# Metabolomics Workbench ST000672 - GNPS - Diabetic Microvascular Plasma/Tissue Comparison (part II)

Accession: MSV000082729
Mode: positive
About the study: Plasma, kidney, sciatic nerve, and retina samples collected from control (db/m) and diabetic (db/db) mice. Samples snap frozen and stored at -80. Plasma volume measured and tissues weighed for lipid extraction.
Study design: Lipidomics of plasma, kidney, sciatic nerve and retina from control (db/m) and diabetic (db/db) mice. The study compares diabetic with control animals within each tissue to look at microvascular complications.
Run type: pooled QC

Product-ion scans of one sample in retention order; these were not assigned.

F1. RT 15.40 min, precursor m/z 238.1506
<pre>
88.113,"100";
238.154,"38";
196.144,"12";
221.152,"11";
196.108,"8";
154.097,"5";
84.082,"5";
112.050,"4";
98.975,"3";
220.134,"2";
154.062,"2";
137.071,"2";
137.033,"2";
95.025,"2";
155.081,"2";
179.156,"2";
165.091,"2";
179.076,"2";
178.128,"2";
203.091,"1";
99.979,"1";
221.106,"1";
113.034,"1";
165.129,"1";
193.159,"1";
159.998,"1";
197.085,"1";
109.038,"1";
137.100,"1"
</pre>

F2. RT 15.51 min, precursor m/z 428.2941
<pre>
428.300,"100";
102.129,"94";
88.113,"72";
271.154,"21";
299.148,"7";
411.397,"7";
367.955,"5";
186.122,"5";
411.368,"4";
121.065,"4";
411.273,"4";
307.930,"4";
369.173,"4";
165.091,"4";
100.113,"4";
338.860,"3";
238.990,"3";
345.983,"3";
341.172,"3";
60.084,"3";
205.112,"3";
368.017,"3";
343.132,"3";
383.280,"2";
282.965,"2";
247.899,"2";
238.967,"2";
73.028,"2";
370.165,"2";
370.207,"2";
368.210,"2";
367.993,"2";
263.916,"2";
184.071,"2";
327.087,"2";
277.214,"2"
</pre>

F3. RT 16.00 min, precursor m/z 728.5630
<pre>
728.556,"100";
339.289,"35";
390.276,"19";
587.538,"10";
462.297,"3";
613.549,"3";
710.580,"2";
711.524,"2";
292.300,"1";
710.540,"1";
337.275,"1";
305.282,"1";
265.251,"1";
726.245,"1";
630.543,"1"
</pre>

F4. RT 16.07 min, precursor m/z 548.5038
<pre>
475.415,"100";
548.499,"88";
419.351,"87";
149.059,"39";
167.070,"18";
107.050,"16";
531.476,"13";
489.251,"10";
102.128,"9";
163.111,"8";
88.113,"7";
205.122,"5";
219.172,"5";
317.106,"4";
468.394,"4";
507.219,"4";
531.392,"3";
273.172,"3";
488.231,"3";
531.301,"3";
414.267,"3";
488.264,"3";
204.980,"3";
451.357,"2";
513.283,"2";
531.373,"2";
488.337,"2";
147.083,"2";
531.496,"2";
313.239,"2";
490.246,"2";
461.277,"1";
359.332,"1";
305.141,"1";
121.064,"1";
531.421,"1"
</pre>

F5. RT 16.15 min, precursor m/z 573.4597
<pre>
573.464,"100";
59.063,"16";
513.237,"6";
415.273,"3";
453.188,"2";
513.192,"2";
538.484,"2";
88.113,"1";
571.628,"1";
132.138,"1";
453.163,"1"
</pre>

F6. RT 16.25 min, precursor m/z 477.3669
<pre>
88.114,"100";
59.064,"83";
417.114,"74";
442.325,"68";
460.295,"65";
417.004,"57";
460.273,"52";
356.942,"49";
416.991,"49";
296.909,"28";
86.098,"26";
398.970,"24";
356.922,"23";
89.117,"23";
263.092,"20";
250.178,"19";
102.128,"16";
392.186,"16";
390.238,"16";
356.980,"15"
</pre>

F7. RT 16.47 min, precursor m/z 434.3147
<pre>
88.113,"100";
356.936,"49";
373.966,"31";
296.917,"20";
399.324,"20";
102.127,"19";
353.322,"16";
417.334,"14";
381.318,"11";
373.993,"10";
356.976,"10";
347.230,"8";
329.929,"7";
320.901,"7";
351.204,"6";
286.893,"5";
351.160,"5";
351.214,"5";
149.022,"4";
417.258,"4";
333.141,"4";
333.184,"4";
313.975,"3";
254.902,"3";
374.042,"3";
302.891,"3";
244.879,"2";
100.110,"2";
351.182,"2";
349.190,"2";
74.096,"1";
59.063,"1"
</pre>

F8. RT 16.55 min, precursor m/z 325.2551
<pre>
88.113,"100";
238.156,"21";
264.989,"13";
242.188,"12";
223.107,"10";
208.170,"8";
224.110,"7";
224.173,"6";
196.144,"6";
127.086,"6";
265.033,"6";
266.152,"4";
307.222,"4";
266.184,"4";
265.075,"4";
224.143,"4";
181.058,"4";
102.129,"3";
308.259,"3";
84.083,"3";
307.156,"3";
154.095,"3";
59.062,"3";
180.177,"3";
283.177,"3";
265.955,"3";
139.017,"3";
265.132,"2";
107.968,"2";
196.107,"2";
182.089,"2";
182.129,"2";
240.168,"1";
238.123,"1";
142.941,"1";
222.972,"1"
</pre>

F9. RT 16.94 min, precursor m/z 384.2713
<pre>
384.275,"100";
88.114,"47";
255.122,"25";
367.267,"20";
297.229,"18";
102.128,"16";
367.358,"9";
323.929,"8";
227.125,"8";
288.929,"6";
193.088,"6";
297.191,"5";
323.997,"5";
324.227,"5";
323.981,"4";
263.936,"4";
323.913,"4";
311.188,"3";
165.090,"3";
73.029,"3";
121.067,"3";
325.190,"3";
57.072,"3";
143.117,"2";
343.127,"2";
255.218,"2";
214.160,"2";
107.050,"2";
238.925,"2";
59.063,"2";
81.071,"2";
163.114,"2";
219.176,"2";
100.112,"2";
302.215,"1";
367.221,"1"
</pre>

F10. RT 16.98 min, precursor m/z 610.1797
<pre>
610.181,"100";
355.069,"39";
281.052,"10";
221.084,"9";
266.995,"8";
400.984,"5";
577.119,"3";
326.971,"2";
505.882,"2";
415.032,"2";
147.066,"2";
228.153,"2";
550.186,"2";
127.037,"1";
566.037,"1";
489.063,"1";
445.868,"1";
415.064,"1";
214.141,"1";
73.049,"1";
575.470,"1";
88.112,"1";
550.201,"1";
549.983,"1";
490.246,"1";
413.260,"1"
</pre>

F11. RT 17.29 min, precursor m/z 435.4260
<pre>
88.113,"100";
435.429,"76";
352.199,"29";
334.179,"10";
352.159,"10";
400.282,"10";
315.058,"9";
348.214,"9";
127.088,"8";
334.149,"8";
375.099,"8";
375.157,"8";
296.905,"8";
418.235,"7";
314.988,"7";
59.062,"7";
375.043,"7";
375.290,"7";
102.130,"7";
400.253,"7";
348.318,"6";
89.117,"6";
382.319,"6";
292.137,"6";
291.108,"6";
377.187,"6";
374.982,"6";
375.058,"6";
417.337,"5";
379.175,"5";
375.114,"5";
314.928,"5";
357.966,"5";
355.287,"4";
223.106,"4";
334.231,"4"
</pre>

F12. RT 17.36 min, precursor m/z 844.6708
<pre>
844.675,"100";
659.594,"12";
184.073,"11";
827.663,"1";
573.490,"1"
</pre>

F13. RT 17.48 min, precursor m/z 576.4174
<pre>
559.382,"100";
102.129,"36";
277.220,"20";
186.157,"14";
447.263,"12";
133.084,"11";
233.191,"11";
413.281,"11";
321.250,"10";
88.114,"8";
177.114,"8";
516.169,"7";
165.085,"6";
414.266,"6";
516.188,"4"
</pre>

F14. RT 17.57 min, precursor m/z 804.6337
<pre>
689.641,"100";
413.264,"88";
414.268,"85";
804.641,"28";
787.623,"3";
301.139,"2";
741.447,"2";
505.364,"1";
719.463,"1"
</pre>

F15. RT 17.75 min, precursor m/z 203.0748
<pre>
82.999,"100";
143.055,"88";
101.009,"79";
102.129,"19";
143.019,"17";
101.950,"11";
102.093,"9";
161.065,"7";
161.969,"5";
186.117,"4";
111.003,"4";
161.094,"3";
125.027,"3";
142.977,"3";
162.009,"3";
119.019,"2";
185.081,"2";
60.047,"2";
102.955,"2";
123.079,"1";
84.000,"1";
125.045,"1";
71.954,"1"
</pre>

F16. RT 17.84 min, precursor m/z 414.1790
<pre>
88.113,"100";
414.181,"27";
102.129,"20";
302.143,"4";
301.141,"3";
378.913,"2";
184.072,"2";
397.272,"2";
327.200,"1"
</pre>

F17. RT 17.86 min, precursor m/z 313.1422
<pre>
149.024,"100";
91.055,"72";
313.146,"48";
205.085,"25";
296.180,"5";
239.072,"4";
259.931,"4";
88.114,"4";
296.204,"3";
59.062,"3";
183.098,"2";
121.030,"2";
226.159,"2";
184.105,"2";
102.129,"2";
164.916,"2";
277.966,"2";
212.131,"2";
240.138,"1";
239.103,"1";
241.932,"1";
226.119,"1";
74.096,"1";
65.040,"1";
93.034,"1";
296.226,"1";
110.061,"1"
</pre>

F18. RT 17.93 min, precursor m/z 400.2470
<pre>
88.113,"100";
400.247,"61";
383.280,"24";
271.154,"21";
121.065,"3";
165.091,"3";
339.945,"3";
209.116,"3";
74.099,"2";
88.076,"2";
339.972,"2";
102.131,"2";
133.086,"1";
100.113,"1"
</pre>

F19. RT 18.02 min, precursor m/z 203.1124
<pre>
82.999,"100";
143.055,"98";
101.009,"80";
203.112,"36";
143.019,"19";
161.065,"6";
102.093,"5";
186.110,"4";
111.004,"4";
119.019,"3";
101.950,"3";
102.127,"3";
125.025,"3";
161.093,"3";
84.000,"2";
168.103,"2";
185.043,"2";
185.076,"2";
88.113,"2";
101.970,"2";
84.997,"2";
151.073,"2";
60.048,"2";
162.008,"1";
161.030,"1";
151.082,"1"
</pre>

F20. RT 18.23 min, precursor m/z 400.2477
<pre>
88.114,"100";
400.251,"62";
271.160,"31";
339.970,"29";
383.278,"26";
256.961,"9";
338.967,"8";
257.965,"6";
88.077,"6";
121.067,"5";
277.215,"5";
180.978,"4";
233.191,"4";
280.937,"4";
209.116,"3";
102.127,"3";
165.092,"3";
133.085,"3";
279.930,"3";
147.094,"3";
337.989,"3";
216.948,"2";
299.164,"2";
382.324,"2";
358.961,"2";
296.958,"2";
74.097,"2";
256.971,"2";
339.928,"2";
100.117,"1";
277.903,"1";
100.111,"1";
220.933,"1";
175.919,"1";
174.933,"1";
355.206,"1"
</pre>

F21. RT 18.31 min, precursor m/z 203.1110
<pre>
82.999,"100";
143.055,"88";
101.009,"72";
203.111,"38";
143.020,"21";
101.949,"9";
161.071,"9";
186.114,"7";
101.975,"7";
102.131,"5";
102.093,"5";
151.077,"4";
170.119,"4";
119.022,"4";
144.051,"4";
168.108,"3";
161.968,"3";
185.097,"3";
162.028,"3";
111.005,"3";
60.047,"3";
142.083,"3";
162.008,"2";
125.023,"2";
161.029,"2";
83.999,"2";
105.071,"2";
186.150,"2";
173.114,"2";
59.063,"2";
85.084,"2";
83.029,"2";
143.992,"2";
185.037,"1";
79.057,"1";
145.062,"1"
</pre>

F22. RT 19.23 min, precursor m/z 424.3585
<pre>
424.363,"100";
239.149,"72";
407.341,"37";
133.086,"14";
337.215,"8";
89.060,"8";
325.284,"7";
88.113,"6";
259.979,"4";
215.990,"3";
256.965,"3";
322.994,"3";
214.994,"2";
323.230,"2";
195.121,"2";
130.929,"2";
364.098,"2";
177.109,"2";
322.979,"2";
295.217,"2";
154.935,"2";
341.198,"2";
319.996,"2";
102.129,"2";
127.088,"2";
364.011,"1";
100.112,"1";
151.098,"1";
262.911,"1";
262.987,"1";
325.270,"1";
214.001,"1";
84.082,"1";
241.928,"1";
59.064,"1"
</pre>
